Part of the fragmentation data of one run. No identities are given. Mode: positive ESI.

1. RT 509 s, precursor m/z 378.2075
Peak m/z:
182.0976, 183.0965, 363.1922, 156.1363, 94.0635, 362.1923, 214.1615, 196.1113, 311.1084, 317.1724, 277.1783, 306.0215, 333.2657, 165.0720, 241.1966, 105.0698, 283.2788, 298.9117, 358.1223, 197.0530, 332.3943, 211.1373, 258.1221, 313.1690, 341.2484, 376.3207, 113.1008, 179.0927
RA:
100, 31, 25, 23, 22, 19, 19, 18, 18, 18, 18, 18, 18, 17, 17, 17, 17, 16, 16, 16, 16, 15, 15, 15, 15, 15, 15, 14

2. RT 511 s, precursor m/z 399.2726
Peak m/z:
311.8671, 220.9367, 361.3535, 159.1148, 318.8227, 151.0526, 325.8694, 262.9287, 383.2607, 264.9237, 331.1760, 123.0869, 188.9134, 251.1105, 211.0620, 397.3727, 397.3430, 397.2694
RA:
100, 88, 88, 87, 85, 82, 82, 78, 77, 73, 73, 72, 72, 65, 63, 63, 53, 50

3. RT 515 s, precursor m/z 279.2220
Peak m/z:
134.0961, 277.1378, 233.1930, 277.1729, 223.1693, 215.1787, 117.8878, 135.0848, 135.1281, 109.1016, 133.1142, 175.0590, 245.1479, 128.0628, 107.0891, 193.1003, 203.1174, 196.1045, 243.1389, 125.1003, 183.9083, 236.1266, 137.0978, 150.1344, 237.1186, 241.8743, 111.0802, 161.1349
RA:
100, 31, 28, 27, 26, 25, 20, 19, 18, 18, 18, 17, 17, 16, 16, 16, 16, 16, 16, 15, 15, 15, 15, 15, 15, 15, 14, 14

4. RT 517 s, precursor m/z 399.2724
Peak m/z:
206.1866, 290.9648, 337.1360, 289.1344, 357.1477, 233.1175, 314.8516, 207.1222, 215.1385, 285.2286, 164.1427, 197.0476, 337.2162, 233.1722, 275.1774, 311.9095, 221.1559, 353.2476, 385.2743, 237.1675, 359.2952, 151.0845, 311.2104, 354.8756, 397.2660
RA:
100, 91, 86, 83, 77, 75, 72, 69, 69, 69, 67, 67, 66, 64, 62, 62, 59, 59, 59, 58, 58, 56, 56, 55, 41

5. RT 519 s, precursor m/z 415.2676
Peak m/z:
287.1612, 247.1320, 206.1291, 397.2725, 235.1310, 248.1369, 288.1683, 413.1875, 207.1370, 195.0978, 215.1393, 398.2719, 413.2642, 246.1584, 207.0965, 275.1584, 286.1898, 129.0693, 209.1131, 121.0277, 371.2581, 399.2802, 258.1540, 260.1680, 255.1741, 327.1903, 273.0316, 224.9937
RA:
100, 65, 34, 30, 23, 23, 22, 21, 17, 17, 14, 14, 14, 14, 12, 12, 12, 10, 10, 10, 8, 8, 7, 7, 7, 7, 6, 6

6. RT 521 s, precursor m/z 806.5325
Peak m/z:
415.2826, 414.2781, 207.0996, 416.2857, 208.1092, 417.2950, 419.2556, 287.1698, 247.1373, 357.2688, 226.9543, 399.2209, 273.0360, 330.1564, 338.9077, 405.1644, 167.0680, 385.0719, 391.2794, 266.9954, 428.2272, 467.8140, 804.8328, 413.2673, 288.9246, 413.1960, 491.9362, 540.8419
RA:
100, 64, 27, 20, 16, 12, 11, 10, 9, 9, 8, 8, 8, 8, 8, 8, 7, 7, 7, 7, 7, 7, 7, 7, 7, 7, 7, 7

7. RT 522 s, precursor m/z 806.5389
Peak m/z:
414.2775, 415.2822, 416.2831, 207.0979, 413.2614, 417.2871, 419.2612, 413.1943, 247.1266, 432.2939, 414.2134, 106.0353, 414.0666, 363.1961, 441.1828, 403.2759, 336.8920, 301.2138, 432.1658, 317.6735, 392.9114, 392.2765, 420.2051, 246.1311, 251.1124, 290.1447, 399.2809, 459.2016
RA:
100, 59, 25, 16, 8, 7, 7, 6, 5, 4, 4, 4, 4, 4, 4, 3, 3, 3, 3, 3, 3, 3, 3, 3, 3, 3, 3, 3

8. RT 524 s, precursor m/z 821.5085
Peak m/z:
430.2553, 431.2530, 414.2755, 432.2551, 415.2879, 583.1687, 412.8489, 226.9630, 315.1317, 430.9029, 457.3143, 750.5201, 673.4098, 403.2841, 778.0698, 135.0828, 472.2721, 426.2859, 223.0699, 428.2236, 373.2676, 233.1213, 294.9276, 387.2196, 415.1695, 416.2936, 700.2983, 245.1610
RA:
100, 32, 23, 19, 18, 12, 11, 10, 10, 10, 9, 9, 9, 9, 9, 9, 9, 8, 8, 8, 8, 8, 8, 8, 8, 8, 8, 7

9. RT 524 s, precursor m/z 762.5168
Peak m/z:
371.2535, 414.2776, 415.2804, 372.2589, 367.2778, 373.2686, 369.2422, 391.4799, 179.0821, 226.9524, 427.2389, 689.2954, 550.0918, 319.2642, 329.8524, 431.2429, 302.2110, 324.7178, 288.9171, 486.9161, 295.0980, 443.2412, 287.9653, 350.9240, 471.1472, 318.1521, 372.6787, 415.2254
RA:
100, 48, 34, 23, 12, 11, 11, 9, 8, 8, 8, 7, 7, 7, 7, 7, 7, 7, 7, 7, 6, 6, 6, 6, 6, 6, 6, 6

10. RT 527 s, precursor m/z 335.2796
Peak m/z:
223.9442, 185.0871, 333.2807, 279.9193, 306.3214, 84.0526, 317.8999, 313.2049, 302.0517, 125.0224, 176.1324, 279.2602, 105.8692, 258.8688, 311.2352, 146.1014, 312.0504, 315.1874, 268.9989, 295.1970, 297.1082, 317.3111, 218.8416, 275.1676, 297.2283, 301.2324, 295.1422, 295.7888
RA:
100, 85, 84, 76, 74, 67, 67, 65, 64, 63, 63, 63, 61, 59, 59, 56, 55, 55, 54, 54, 54, 54, 51, 51, 51, 51, 50, 49

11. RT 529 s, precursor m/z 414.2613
Peak m/z:
287.1635, 383.2495, 207.0989, 273.0286, 315.2024, 301.2323, 349.2393, 375.2687, 269.1849, 287.2053, 286.1808, 335.1873, 365.8666, 238.9241, 318.0701, 397.2639, 245.1572, 345.1092, 367.2498, 412.2413, 247.1337
RA:
100, 91, 83, 83, 63, 59, 56, 55, 52, 50, 46, 46, 46, 45, 44, 44, 42, 42, 42, 41, 35

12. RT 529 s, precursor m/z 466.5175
Peak m/z:
274.0396, 276.0068, 417.8939, 331.2127, 427.2095, 173.0868, 450.2198, 134.1011, 135.0549, 219.1390, 439.7948, 154.9846, 291.1211, 98.9791, 157.1004, 188.1239, 351.2911, 406.2180, 422.8234, 464.3327, 161.0945, 398.2426, 194.9439, 336.2996, 259.1250, 352.2974, 403.2229, 382.1476
RA:
100, 78, 76, 74, 74, 67, 67, 64, 63, 63, 63, 62, 62, 60, 60, 60, 60, 60, 58, 58, 56, 55, 54, 54, 51, 51, 51, 50

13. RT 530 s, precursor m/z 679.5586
Peak m/z:
351.2875, 352.2925, 353.2957, 303.2658, 399.2477, 123.1180, 313.2820, 367.7115, 338.2735, 240.1470, 288.2586, 307.1369, 677.4604, 321.7189, 306.1750, 535.1718, 241.8897, 291.1619, 122.0668, 201.1309, 170.0548, 201.2099, 309.0899, 291.1958, 323.7749, 338.2332, 347.1902, 347.2617
RA:
100, 30, 16, 9, 7, 7, 6, 6, 6, 6, 5, 5, 5, 5, 5, 5, 5, 5, 5, 5, 4, 4, 4, 4, 4, 4, 4, 4

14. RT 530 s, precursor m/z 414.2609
Peak m/z:
412.2528, 369.1550, 351.0501, 217.1105, 253.1237, 369.2585, 373.1738, 235.1700, 141.9594, 303.2389, 134.8418, 247.1268, 297.1867, 397.2022, 384.2386, 273.0271, 383.2530, 354.2533, 373.2046, 243.1200, 193.9529, 229.2046, 246.1646, 371.1712, 411.1909, 357.2749, 288.9199
RA:
100, 96, 81, 75, 74, 71, 68, 65, 64, 64, 63, 63, 63, 63, 58, 57, 56, 53, 51, 50, 49, 49, 49, 49, 49, 47, 46

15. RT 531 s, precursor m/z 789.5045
Peak m/z:
398.2447, 414.2761, 414.2173, 415.2238, 415.2768, 399.2466, 416.2870, 416.2276, 414.1667, 566.8822, 320.9551, 226.9490, 369.2585, 240.9092, 287.1611, 411.2151, 419.2555, 314.0432, 563.1306, 337.1718, 360.1704, 716.4308, 247.1377, 479.8394, 235.0998, 237.1735, 282.2480, 328.2055
RA:
100, 82, 65, 55, 50, 20, 18, 17, 12, 12, 11, 10, 10, 10, 10, 10, 10, 9, 9, 9, 9, 9, 9, 9, 9, 9, 9, 9

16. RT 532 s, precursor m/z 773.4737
Peak m/z:
398.2443, 399.2468, 226.9545, 422.3035, 345.1534, 566.9051, 107.0828, 315.2295, 271.8429, 401.3042, 388.1353, 576.8681, 400.2565, 707.4985, 315.0952, 387.2330, 430.9109, 486.5466, 687.4302, 702.3831, 294.9539, 671.6680, 738.8563, 447.2598, 395.2097, 705.5463, 395.9974, 397.8770
RA:
100, 26, 12, 6, 5, 5, 4, 4, 4, 4, 4, 4, 4, 4, 3, 3, 3, 3, 3, 3, 3, 3, 3, 3, 3, 3, 3, 3

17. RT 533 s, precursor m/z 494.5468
Peak m/z:
288.9202, 145.0564, 484.8483, 335.1866, 324.1647, 236.1077, 273.1435, 268.3034, 485.0323, 362.3263, 398.2471, 275.1306, 378.4013, 455.2701, 488.7786, 109.0669, 226.9438, 389.8147, 453.7860, 242.9242, 335.9194, 492.4465, 424.9000, 211.0589, 347.2414, 367.2643, 135.0520, 180.9776
RA:
100, 91, 85, 77, 76, 73, 73, 70, 68, 65, 65, 64, 64, 64, 62, 61, 59, 59, 59, 58, 58, 58, 56, 55, 55, 55, 53, 53

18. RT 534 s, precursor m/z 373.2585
Peak m/z:
241.1955, 157.0991, 260.8924, 242.1980, 137.1323, 371.2539, 106.0757, 104.8656, 187.1517, 321.1290, 371.1550, 240.1893, 240.2387, 263.1218, 93.0680, 241.2485, 303.1307, 175.9601, 313.2140, 128.0601, 209.1661, 220.9274, 308.9244, 357.2758, 209.1402, 231.1729, 330.2161, 94.8564
RA:
100, 19, 16, 14, 12, 12, 11, 10, 10, 10, 9, 9, 9, 9, 8, 8, 8, 8, 8, 8, 8, 8, 8, 8, 8, 8, 8, 7

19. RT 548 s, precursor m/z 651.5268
Peak m/z:
337.2708, 338.2743, 277.2461, 339.2878, 226.9524, 94.0307, 621.3828, 233.1933, 528.1770, 205.1104, 447.8953, 603.8702, 190.1602, 433.2406, 642.4055, 150.1073, 295.2542, 339.1741, 349.2102, 145.0397, 649.4626, 165.0822, 192.1635, 318.7623, 278.2536, 516.8170, 277.1848, 277.2876
RA:
100, 42, 13, 9, 7, 5, 5, 4, 4, 4, 4, 4, 4, 4, 4, 4, 4, 4, 4, 4, 4, 4, 4, 4, 4, 4, 4, 4

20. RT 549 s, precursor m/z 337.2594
Peak m/z:
277.2502, 261.2213, 278.2497, 184.8893, 233.1828, 297.9732, 133.1118, 193.1970, 288.1470, 335.1893, 312.3069, 135.0014, 207.1767, 186.9981, 251.2022, 291.2756, 179.1404, 186.8835, 149.0924, 163.1192, 276.2380, 319.2589, 293.8919, 121.0683, 269.2142, 167.0651, 185.1898, 201.8541
RA:
100, 22, 18, 17, 16, 15, 15, 12, 12, 12, 12, 12, 12, 11, 11, 11, 11, 11, 11, 11, 11, 10, 10, 10, 10, 9, 9, 9

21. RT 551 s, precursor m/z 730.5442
Peak m/z:
416.2943, 417.2937, 414.2724, 337.1067, 226.9472, 337.2768, 413.2645, 416.3707, 432.2929, 487.3286, 430.9945, 293.1349, 416.9220, 420.2529, 367.2689, 349.2724, 365.2386, 419.9184, 445.3384, 689.0804, 727.4431, 269.7468, 270.9741, 353.2391, 385.2782, 404.2106, 373.3164, 411.8332
RA:
100, 19, 17, 12, 11, 10, 10, 9, 8, 7, 7, 7, 6, 6, 6, 6, 6, 6, 6, 6, 6, 6, 6, 6, 6, 6, 5, 5

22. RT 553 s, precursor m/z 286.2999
Peak m/z:
284.2942, 220.9355, 168.0697, 265.1960, 191.0780, 135.1262, 113.0606, 163.9284, 184.9839, 68.0144, 134.9944, 185.0082, 266.1627, 283.1615, 165.7939, 232.1701, 268.3004, 205.8779, 154.1604, 245.8741, 284.2342, 167.0057, 229.0720, 263.8396, 284.3301
RA:
100, 43, 31, 30, 29, 27, 25, 22, 22, 21, 21, 21, 21, 21, 20, 20, 20, 20, 19, 19, 19, 19, 18, 18, 16

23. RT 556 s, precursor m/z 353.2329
Peak m/z:
313.2958, 331.3066, 351.2264, 288.9142, 297.1352, 220.9335, 220.8658, 319.2245, 332.2164, 209.0860, 263.7976, 308.7397, 252.0671, 252.1872, 305.2524, 351.3111, 295.2745, 332.3038, 340.7485, 216.9151, 167.1241, 205.1389, 307.2622, 314.8690, 123.0825, 227.1601, 262.8513, 277.1617
RA:
100, 50, 43, 40, 35, 32, 30, 29, 28, 28, 27, 27, 26, 26, 26, 26, 25, 25, 25, 24, 23, 23, 23, 23, 23, 23, 23, 23

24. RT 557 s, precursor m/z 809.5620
Peak m/z:
416.2894, 417.2938, 413.2653, 226.9490, 226.9892, 750.7897, 362.9368, 416.1091, 711.7025, 227.9588, 430.9073, 354.8303, 602.8632, 709.4741, 169.0931, 258.1004, 479.2901, 650.9797, 446.2316, 232.8833, 382.3806, 385.2349, 540.9051, 783.0768, 416.2472, 490.3512, 807.5284, 282.8903
RA:
100, 20, 9, 8, 6, 5, 5, 5, 5, 5, 5, 5, 5, 5, 5, 5, 5, 5, 4, 4, 4, 4, 4, 4, 4, 4, 4, 4

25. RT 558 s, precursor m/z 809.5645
Peak m/z:
416.2923, 417.2937, 244.1579, 398.3261, 294.9371, 435.3152, 167.8301, 414.2847, 443.2913, 441.3093, 734.7687, 807.5627, 332.8121, 357.2645, 417.3434, 419.2989, 342.8833, 355.2572, 362.9373, 415.7931, 416.2010, 422.1648, 695.7321, 412.1646, 415.2810, 416.7758, 664.2355, 672.7728
RA:
100, 31, 6, 6, 5, 5, 5, 5, 5, 5, 5, 5, 4, 4, 4, 4, 4, 4, 4, 4, 4, 4, 4, 4, 4, 4, 4, 4

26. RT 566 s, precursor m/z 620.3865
Peak m/z:
618.4330, 263.1302, 617.9385, 609.9418, 617.4235, 609.4100, 252.8773, 484.9769, 551.2361, 54.0364, 117.0745, 357.0767, 483.2733, 486.8635, 294.9305, 265.1058, 489.8940, 362.9262, 487.8785, 484.7578, 578.1078, 617.1099, 288.9182, 346.8717, 380.1701, 555.7783, 618.3356, 175.1144
RA:
100, 71, 49, 36, 33, 32, 30, 28, 26, 26, 25, 25, 25, 25, 24, 23, 23, 23, 22, 22, 22, 22, 21, 21, 21, 21, 21, 21

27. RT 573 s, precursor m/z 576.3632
Peak m/z:
574.3977, 573.3974, 565.3929, 573.8910, 548.4171, 197.0841, 494.0303, 444.9095, 544.7875, 372.8707, 402.7997, 534.8729, 549.9563, 439.2484, 530.1605, 173.0791, 334.1971, 158.9595, 189.0643, 528.8781, 574.2426, 236.1420, 308.8907, 442.8613, 500.5103, 559.7830, 565.8942, 149.1946
RA:
100, 64, 45, 26, 26, 25, 25, 25, 24, 24, 24, 23, 23, 21, 21, 20, 20, 20, 20, 20, 20, 20, 19, 19, 19, 19, 19, 19

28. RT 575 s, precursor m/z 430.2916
Peak m/z:
226.9526, 427.2923, 158.9642, 228.8102, 396.0887, 139.9839, 364.7557, 384.3919, 222.9236, 428.7309, 146.1133, 390.1810, 214.1704, 263.1227, 305.2492, 427.2014, 133.9605, 329.2667, 371.2733, 411.3204, 312.3034, 397.2383, 180.0393, 182.8921, 216.1382, 326.2004, 292.9067, 361.1270
RA:
100, 25, 24, 16, 15, 15, 15, 15, 14, 14, 14, 14, 14, 14, 14, 14, 13, 13, 13, 13, 13, 13, 13, 12, 12, 12, 12, 12

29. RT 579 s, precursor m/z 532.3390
Peak m/z:
530.5262, 529.8811, 424.3147, 293.0943, 529.3773, 530.4609, 281.9041, 277.1854, 288.6814, 530.8253, 226.9572, 530.3831, 158.9620, 289.1753, 117.0896, 264.9243, 284.2885, 319.1646, 397.3814, 416.7801, 528.4592, 194.9162, 231.0589, 264.0924, 344.0343, 466.9745, 477.2583, 133.8501
RA:
100, 82, 52, 50, 49, 49, 48, 47, 47, 47, 46, 46, 42, 41, 40, 40, 40, 40, 40, 40, 38, 37, 37, 36, 36, 36, 36, 35

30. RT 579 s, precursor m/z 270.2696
Peak m/z:
245.9213, 155.1085, 213.8837, 127.0759, 221.8551, 222.9266, 97.1050, 200.0400, 252.2666, 207.2112, 182.9325, 203.0606, 233.2300, 232.0946, 159.0823, 192.8736, 188.8782, 211.1520, 239.0657, 268.2120
RA:
100, 88, 82, 79, 79, 79, 75, 74, 72, 71, 69, 67, 67, 64, 62, 62, 61, 57, 57, 54

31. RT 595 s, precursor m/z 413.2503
Peak m/z:
410.4680, 301.1396, 411.4748, 189.0219, 411.2985, 157.1102, 302.1378, 300.7418, 300.3036, 200.9502, 251.9219, 207.9164, 208.0542, 367.1962, 397.4126, 230.9224, 211.8754, 300.2450, 301.2287, 323.2306, 352.8126, 397.3611, 140.9605, 326.8044, 391.0266, 393.2613, 370.8438, 206.9589
RA:
100, 87, 76, 44, 30, 26, 26, 24, 24, 23, 23, 22, 22, 22, 21, 20, 20, 19, 19, 19, 19, 19, 19, 19, 19, 19, 18, 17

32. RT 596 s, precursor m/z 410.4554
Peak m/z:
301.1358, 408.3244, 401.3305, 190.9269, 368.2917, 371.1581, 363.0356, 408.1960, 186.0928, 181.0421, 267.1997, 341.0464, 242.1466, 189.0148, 387.8804, 296.1995, 336.2227, 277.9145, 196.1127
RA:
100, 96, 68, 67, 67, 63, 58, 56, 55, 53, 53, 53, 51, 50, 50, 49, 47, 46, 45

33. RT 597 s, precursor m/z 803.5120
Peak m/z:
413.2637, 414.2672, 301.1404, 158.9647, 362.9258, 226.9536, 302.1433, 736.7535, 371.2503, 622.6940, 670.6730, 801.5089, 647.5621, 568.7845, 416.2922, 434.8043, 484.8010, 182.9001, 189.0204, 404.0186, 522.7983, 739.6466, 294.9370, 318.2085, 352.8314, 393.8024, 466.6816, 174.9325
RA:
100, 23, 16, 9, 8, 7, 7, 6, 6, 6, 6, 5, 5, 5, 5, 5, 5, 5, 5, 5, 5, 5, 5, 5, 5, 5, 5, 5

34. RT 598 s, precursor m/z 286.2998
Peak m/z:
284.2946, 185.1250, 129.0739, 172.9953, 175.1407, 284.2448, 113.1137, 145.0975, 259.1284, 143.0859, 119.0902, 247.0589, 162.1953, 200.0233, 200.1612, 214.1765, 238.2079, 218.9300, 153.1220, 219.2246, 220.2189, 189.1369
RA:
100, 35, 30, 30, 30, 30, 28, 28, 28, 28, 27, 27, 26, 26, 26, 25, 25, 24, 24, 24, 24, 18

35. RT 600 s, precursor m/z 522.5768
Peak m/z:
270.3171, 520.5749, 344.8174, 355.0110, 155.0516, 182.8976, 206.2297, 308.8977, 203.0267, 252.8808, 184.8902, 226.9566, 363.3813, 385.8843, 388.8496, 520.2717, 429.0014, 236.9685, 381.2923, 413.2646, 472.5566, 147.0677, 226.2675, 248.7762, 427.9385, 456.8446, 320.8599, 519.9294
RA:
100, 61, 50, 49, 48, 48, 48, 46, 45, 42, 40, 40, 40, 39, 39, 39, 38, 37, 37, 37, 37, 36, 35, 35, 35, 34, 33, 31

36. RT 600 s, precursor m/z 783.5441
Peak m/z:
393.2971, 413.2667, 394.3018, 414.2698, 301.1425, 395.3043, 226.9527, 415.2711, 302.1423, 281.1707, 189.0153, 366.9908, 396.3084
RA:
100, 48, 22, 15, 5, 4, 3, 2, 2, 1, 1, 1, 1

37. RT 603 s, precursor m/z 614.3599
Peak m/z:
226.9502, 569.2426, 428.2500, 344.9877, 149.0238, 301.0035, 291.0867, 372.6880, 457.1120, 429.2443, 263.0589, 326.9788, 158.9635, 346.9863, 558.8204, 316.1227, 571.2321, 293.0800, 458.1187, 413.2668, 327.9798, 265.0585, 502.2532, 337.0215, 419.7437, 339.0164, 249.0402, 373.1860
RA:
100, 100, 78, 61, 60, 60, 56, 54, 53, 52, 52, 49, 44, 43, 40, 40, 39, 38, 38, 36, 36, 35, 35, 35, 35, 34, 32, 31

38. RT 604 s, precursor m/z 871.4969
Peak m/z:
413.2654, 414.2686, 481.2534, 301.1400, 415.2695, 481.5497, 480.5477, 804.5429, 482.2597, 468.8080, 430.9077, 158.8188, 494.2581, 431.3292, 225.0892, 803.5462, 272.0070, 479.3167, 537.5686, 394.2330, 302.9480, 310.8559, 413.8835, 230.9104, 244.8393, 388.8297, 479.8354, 498.9052
RA:
100, 24, 16, 7, 6, 4, 4, 4, 3, 2, 2, 2, 2, 2, 2, 2, 1, 1, 1, 1, 1, 1, 1, 1, 1, 1, 1, 1

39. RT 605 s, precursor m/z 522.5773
Peak m/z:
413.2629, 136.1161, 388.8531, 451.3881, 97.9698, 130.1592, 189.0258, 520.5806, 491.7983, 386.0833, 452.3761, 414.2613, 417.2308, 452.4057, 54.0159, 184.8927, 250.1403, 249.9546, 373.1548, 412.7748, 415.2816, 218.9593, 516.2928, 320.8573, 213.0359, 519.8490, 270.3170
RA:
100, 36, 36, 32, 25, 21, 21, 19, 19, 18, 18, 17, 17, 17, 17, 17, 16, 15, 15, 15, 15, 15, 15, 15, 14, 14, 12

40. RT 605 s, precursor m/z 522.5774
Peak m/z:
413.2645, 520.5703, 270.3183, 185.8910, 269.2044, 335.1180, 386.8542, 143.0405, 383.8613, 441.7293, 451.3604, 497.2602, 338.1562, 278.9346, 189.0094, 414.2724, 452.3719, 111.9840, 184.9786, 252.8770, 308.9009, 503.0824, 320.8595
RA:
100, 63, 52, 47, 34, 30, 29, 28, 28, 28, 27, 25, 24, 24, 23, 23, 23, 22, 22, 22, 22, 22, 20

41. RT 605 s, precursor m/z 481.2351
Peak m/z:
413.2659, 414.2689, 415.2673, 407.9044, 301.1404, 303.1369, 394.2726, 399.3116, 269.1555, 276.9301, 302.1656, 305.1658, 355.2507, 402.9271, 435.3938, 302.1345, 368.9223, 382.7625, 393.3286, 431.2838, 416.2958, 189.0203, 454.2975, 412.4052, 416.8106
RA:
100, 26, 7, 4, 4, 3, 3, 3, 3, 3, 2, 2, 2, 2, 2, 2, 2, 2, 2, 2, 2, 2, 2, 1, 1

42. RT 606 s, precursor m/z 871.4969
Peak m/z:
413.2651, 414.2686, 481.2483, 415.2721, 480.5470, 481.5552, 301.1380, 226.9488, 311.9658, 803.5422, 479.3150, 483.2715, 672.8293, 471.3238, 566.8826, 431.3210, 488.8323, 188.2222, 482.2559, 498.8998, 413.1914, 184.1107, 431.9164, 480.3238, 280.9022, 314.1774, 315.1201, 401.3027
RA:
100, 24, 16, 11, 10, 7, 5, 4, 3, 3, 3, 3, 3, 3, 3, 3, 3, 3, 3, 3, 2, 2, 2, 2, 2, 2, 2, 2

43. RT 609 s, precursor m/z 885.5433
Peak m/z:
494.5632, 495.5710, 226.9504, 498.9000, 413.2564, 495.2946, 362.9226, 414.2659, 496.5691, 630.6852, 148.9901, 158.9577, 494.0337, 221.9822, 499.3206, 403.7221, 302.1411, 204.1565, 363.9308, 479.3292, 482.7691, 228.9635, 882.5699, 242.9275, 493.2554, 493.5472, 497.5792, 500.4291
RA:
100, 51, 19, 19, 17, 17, 12, 11, 10, 7, 7, 7, 7, 7, 7, 7, 6, 6, 6, 6, 6, 6, 6, 6, 6, 6, 6, 6

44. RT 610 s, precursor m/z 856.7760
Peak m/z:
466.5327, 467.5379, 413.2646, 226.9499, 594.3708, 265.9908, 294.9409, 158.9768, 313.9022, 724.6694, 853.5977, 158.9568, 468.5423, 432.9385, 465.3655, 468.2865, 469.3742, 564.7235, 336.9348, 256.1505, 268.0919, 469.3294, 298.1002, 469.5424, 524.8207, 549.2650, 380.7362, 429.2441
RA:
100, 42, 33, 22, 9, 9, 8, 8, 8, 8, 8, 8, 7, 7, 7, 7, 7, 7, 6, 6, 6, 6, 6, 6, 6, 6, 6, 6

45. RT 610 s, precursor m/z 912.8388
Peak m/z:
522.5949, 523.5963, 524.6014, 413.2731, 226.9516, 320.8643, 909.6392, 522.8264, 241.8400, 149.0243, 522.2385, 298.8636, 237.8760, 230.1156, 523.4218, 526.3401, 439.1454, 524.3238, 145.1165, 318.8655, 446.8852, 505.6971, 744.4391, 280.0987, 472.9411, 700.4537, 825.7212, 267.9941
RA:
100, 27, 26, 24, 15, 15, 13, 11, 11, 10, 10, 10, 10, 9, 9, 9, 9, 9, 9, 9, 9, 9, 9, 8, 8, 8, 8, 8

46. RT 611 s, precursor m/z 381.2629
Peak m/z:
158.9594, 107.9642, 243.9388, 266.8942, 215.0219, 106.9161, 242.9217, 163.0404, 106.9532, 300.8387, 358.2018, 379.2583, 222.8880, 238.9087, 342.3490
RA:
100, 75, 52, 50, 49, 47, 47, 45, 43, 43, 43, 43, 40, 40, 40

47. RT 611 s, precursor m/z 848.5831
Peak m/z:
458.3381, 413.2640, 459.3370, 158.9660, 226.9491, 415.2697, 252.8749, 460.3406, 629.8718, 326.8767, 387.7097, 430.9120, 458.3936, 458.4288, 259.0898, 456.3558, 764.3270, 460.4211, 457.3300, 243.0706, 676.8573, 372.9628, 458.9574, 200.9616, 455.3529, 458.5140, 580.8911, 149.0608
RA:
100, 34, 30, 17, 16, 15, 13, 12, 11, 11, 11, 10, 10, 10, 10, 10, 10, 9, 9, 9, 9, 9, 9, 8, 8, 8, 8, 8

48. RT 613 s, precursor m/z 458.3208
Peak m/z:
414.2707, 415.2710, 416.2798, 263.1197, 415.2172, 289.8865, 393.2342, 427.3540, 258.1776, 321.2445, 348.1294, 419.3329, 360.3259, 184.8910, 382.2996, 432.2767, 414.0338, 393.2895, 73.9990, 241.2248, 379.3051, 456.2965, 456.3451, 404.2110, 415.0347, 413.2658, 320.8664
RA:
100, 35, 12, 8, 8, 8, 8, 7, 7, 7, 7, 7, 7, 7, 6, 6, 6, 6, 6, 6, 6, 6, 5, 5, 5, 5, 4

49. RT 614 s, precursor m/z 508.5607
Peak m/z:
413.2661, 414.2692, 493.1908, 190.8724, 453.7879, 465.3249, 288.9185, 122.0956, 124.0830, 270.3132, 306.8955, 315.8844, 330.8476, 506.4777, 464.9815, 251.1271, 301.1293, 329.2602, 447.8968, 365.2090, 505.3360, 256.2673, 301.1603, 399.0819, 189.0153, 319.8018, 236.9321, 207.1170
RA:
100, 11, 9, 9, 9, 8, 8, 8, 8, 7, 7, 7, 7, 7, 6, 6, 6, 6, 6, 6, 6, 6, 6, 6, 6, 6, 6, 5

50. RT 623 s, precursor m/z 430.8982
Peak m/z:
226.9526, 429.2419, 362.9203, 429.3294, 294.9446, 158.9642, 428.3063, 320.8650, 428.4160, 428.3411, 429.3865, 307.1509, 228.9622, 232.9140, 159.9698, 428.2742, 336.3178, 342.0140, 90.9776, 311.2894, 389.8077, 428.2265, 107.9683, 230.0010, 252.8802, 182.8921, 366.2589, 351.7034
RA:
100, 34, 23, 15, 12, 11, 9, 7, 7, 6, 6, 5, 5, 5, 5, 5, 5, 5, 5, 5, 5, 5, 4, 4, 4, 4, 4, 4

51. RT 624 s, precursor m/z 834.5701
Peak m/z:
413.2634, 444.3204, 226.9511, 414.2703, 445.3253, 301.1366, 702.8567, 566.8813, 446.3261, 430.9130, 158.9664, 415.2715, 294.1945, 129.9862, 198.8474, 288.9089, 362.9223, 413.0012, 687.2816, 770.8968, 757.8390, 634.8831, 523.3061, 186.8858, 448.7579, 758.7817, 384.8041, 273.1824
RA:
100, 55, 28, 25, 20, 14, 10, 9, 8, 8, 7, 6, 6, 6, 5, 5, 5, 5, 5, 5, 5, 5, 5, 4, 4, 4, 4, 4

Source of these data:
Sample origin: Cyanobacteria
Instrument: maXis
Preparation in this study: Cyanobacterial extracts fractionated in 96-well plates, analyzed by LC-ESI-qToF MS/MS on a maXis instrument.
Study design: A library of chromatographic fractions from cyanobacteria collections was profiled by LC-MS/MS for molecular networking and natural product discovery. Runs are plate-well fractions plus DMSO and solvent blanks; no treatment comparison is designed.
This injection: method: LC-ESI-qToF MS/MS, maXis
Study: Cyanobacteria
MassIVE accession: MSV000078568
